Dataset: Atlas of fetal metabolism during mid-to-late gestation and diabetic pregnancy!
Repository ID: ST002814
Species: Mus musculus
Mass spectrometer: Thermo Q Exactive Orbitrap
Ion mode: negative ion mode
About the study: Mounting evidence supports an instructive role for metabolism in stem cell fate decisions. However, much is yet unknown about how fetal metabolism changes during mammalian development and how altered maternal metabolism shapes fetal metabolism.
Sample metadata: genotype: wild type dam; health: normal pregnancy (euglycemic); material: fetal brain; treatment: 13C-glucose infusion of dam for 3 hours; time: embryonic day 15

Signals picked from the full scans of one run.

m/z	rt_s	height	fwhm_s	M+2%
115.050	351	2.6e4	26	-
377.154	351	2.0e4	25	-
162.039	351	2.0e4	47	-
86.023	351	1.8e4	130	-
308.056	351	1.8e4	45	-
337.087	351	1.7e4	16	-
300.118	351	1.4e4	44	-
131.044	354	2.0e5	19	-
88.039	354	1.9e5	22	-
187.107	354	1.5e5	22	-
381.029	354	1.4e5	45	-
236.003	354	1.2e5	38	-
222.042	354	9.5e4	22	-
114.068	354	8.5e4	22	-
305.061	354	6.8e4	19	-
114.051	354	6.8e4	19	-
226.037	354	6.6e4	25	-
212.022	354	5.8e4	19	-
232.063	354	5.2e4	38	-
114.040	354	4.5e4	25	-
253.030	354	4.1e4	28	-
323.071	354	3.0e4	16	-
414.069	354	2.7e4	16	-
292.046	354	2.6e4	22	-
201.086	354	2.4e4	31	-
288.071	354	2.3e4	19	-
339.092	354	2.2e4	16	-
406.900	354	1.9e4	16	-
238.029	354	1.8e4	19	-
363.019	354	1.8e4	22	-
240.053	354	1.7e4	22	-
369.108	354	1.7e4	19	-
179.033	354	1.7e4	16	-
188.022	354	1.7e4	16	-
430.153	354	1.6e4	22	-
354.081	357	1.5e5	22	-
252.107	357	1.3e5	22	-
354.030	357	1.1e5	19	-
594.207	357	8.7e4	19	-
405.102	357	8.6e4	19	-
135.022	357	8.4e4	16	-
413.134	357	8.1e4	25	-
242.039	357	8.0e4	25	-
351.072	357	6.6e4	19	-
399.094	357	6.6e4	16	-
135.069	357	6.4e4	19	-
361.138	357	6.1e4	13	-
218.021	357	5.1e4	22	-
277.085	357	5.0e4	22	-
371.107	357	4.9e4	19	-
392.058	357	4.8e4	19	-
312.118	357	4.2e4	13	-
217.118	357	4.0e4	19	-
166.016	357	3.5e4	25	-
220.081	357	3.5e4	66	-
473.118	357	3.5e4	13	-
602.238	357	3.2e4	16	-
317.110	357	3.2e4	22	-
180.091	357	3.2e4	19	-
394.073	357	2.7e4	19	-
481.150	357	2.4e4	13	-
241.093	357	2.3e4	19	-
232.092	357	2.3e4	31	-
364.050	357	1.9e4	48	-
308.011	357	1.7e4	16	-
132.028	360	1.6e5	31	-
252.064	360	1.1e5	25	-
239.002	360	1.0e5	19	-
334.989	360	9.7e4	19	-
135.046	360	8.2e4	35	-
316.979	360	6.7e4	16	-
369.096	360	6.5e4	19	-
134.986	360	5.3e4	31	-
114.042	360	4.6e4	28	-
163.038	360	4.0e4	19	-
370.067	360	3.6e4	16	-
135.035	360	3.4e4	28	-
238.005	360	3.3e4	13	-
152.533	360	2.8e4	22	-
324.055	360	2.7e4	31	-
308.993	360	2.6e4	13	-
135.021	360	2.6e4	22	-
223.071	360	2.4e4	19	-
333.993	360	2.3e4	13	-
118.021	360	2.3e4	51	-
135.018	360	2.2e4	22	-
333.010	360	2.1e4	13	-
332.134	360	2.1e4	16	-
255.034	360	1.9e4	13	-
178.053	360	1.7e4	16	-
160.023	360	1.6e4	117	-
211.038	364	9.2e4	25	-
159.076	364	7.7e4	22	-
294.086	364	6.9e4	22	-
279.051	364	5.2e4	35	-
273.027	364	4.8e4	19	-
167.011	364	4.8e4	19	-
522.242	364	4.1e4	12	-
282.083	364	3.3e4	28	-
114.018	364	3.3e4	114	-
356.118	364	2.7e4	28	-
378.102	364	2.4e4	19	-
335.041	364	2.2e4	16	-
156.076	364	2.2e4	19	-
345.065	364	2.2e4	22	-
290.087	364	1.7e4	16	-
141.090	364	1.5e4	85	-
278.247	364	1.5e4	35	-
309.045	367	1.7e5	31	-
363.152	367	7.3e4	19	-
141.065	367	7.2e4	25	-
175.071	367	5.0e4	28	-
552.256	367	3.7e4	16	-
132.065	367	3.6e4	34	-
331.069	367	3.2e4	19	-
135.049	367	2.9e4	28	-
330.065	367	2.8e4	19	-
193.106	367	1.9e4	153	-
166.031	367	1.7e4	19	-
245.113	370	1.2e5	22	-
356.064	370	7.9e4	19	-
135.011	370	7.0e4	25	-
362.100	370	6.2e4	22	-
159.039	370	4.8e4	22	-
339.190	370	4.7e4	19	-
502.274	370	4.6e4	12	-
338.053	370	4.4e4	16	-
361.172	370	1.9e4	12	-
479.076	370	1.6e4	16	-
74.023	370	1.5e4	16	-
326.071	373	8.6e4	31	-
355.050	373	3.1e4	28	-
120.065	373	2.7e4	25	-
238.049	373	2.5e4	28	-
175.023	373	2.4e4	41	-
343.113	373	1.9e4	54	-
184.932	373	1.7e4	35	-
304.100	373	1.5e4	16	-
97.025	373	1.5e4	13	-
383.112	376	2.0e5	22	-
365.118	376	2.0e5	16	-
133.012	376	1.7e5	28	-
347.108	376	1.7e5	16	-
158.117	376	1.7e5	22	-
73.028	376	1.5e5	32	-
99.043	376	1.2e5	25	-
262.128	376	1.2e5	19	-
141.015	376	1.1e5	22	-
103.002	376	1.0e5	32	-
203.102	376	9.3e4	19	-
327.158	376	9.1e4	22	-
160.096	376	7.7e4	22	-
185.005	376	7.2e4	19	-
135.032	376	5.4e4	38	-
383.201	376	5.0e4	19	-
225.036	376	4.4e4	19	-
195.073	376	4.1e4	16	-
334.196	376	4.0e4	13	-
206.101	376	3.5e4	19	-
201.123	376	3.1e4	16	-
204.086	376	3.1e4	22	-
544.305	376	3.0e4	13	-
154.016	376	2.9e4	19	-
290.067	376	2.7e4	19	-
381.222	376	2.6e4	13	-
224.997	376	2.5e4	19	-
383.165	376	2.5e4	13	-
209.065	376	2.5e4	34	-
158.044	376	2.4e4	13	-
193.034	376	2.4e4	22	-
161.055	376	2.3e4	25	-
334.113	376	2.0e4	16	-
353.155	379	1.0e5	13	-
345.102	379	6.0e4	19	-
178.107	379	4.0e4	22	-
173.080	379	3.7e4	32	-
191.054	379	3.3e4	38	-
296.133	379	1.9e4	19	-
350.107	379	1.8e4	19	-
172.096	379	1.7e4	25	-
342.132	379	1.3e4	16	-
315.091	382	1.7e5	16	16
323.077	382	1.2e5	22	-
174.039	382	9.4e4	44	-
303.057	382	8.7e4	19	-
437.068	382	7.4e4	19	-
335.048	382	5.4e4	16	-
267.024	382	3.9e4	16	-
406.146	382	3.4e4	13	-
322.080	382	3.0e4	13	-
325.039	382	2.7e4	35	-
197.021	382	2.6e4	19	-
94.991	382	2.2e4	54	-
403.026	382	2.1e4	13	-
142.915	385	9.0e4	16	-
140.917	385	9.0e4	16	-
252.934	385	8.1e4	22	-
90.970	385	4.6e4	132	-
367.103	385	3.7e4	19	-
332.123	385	2.6e4	13	-
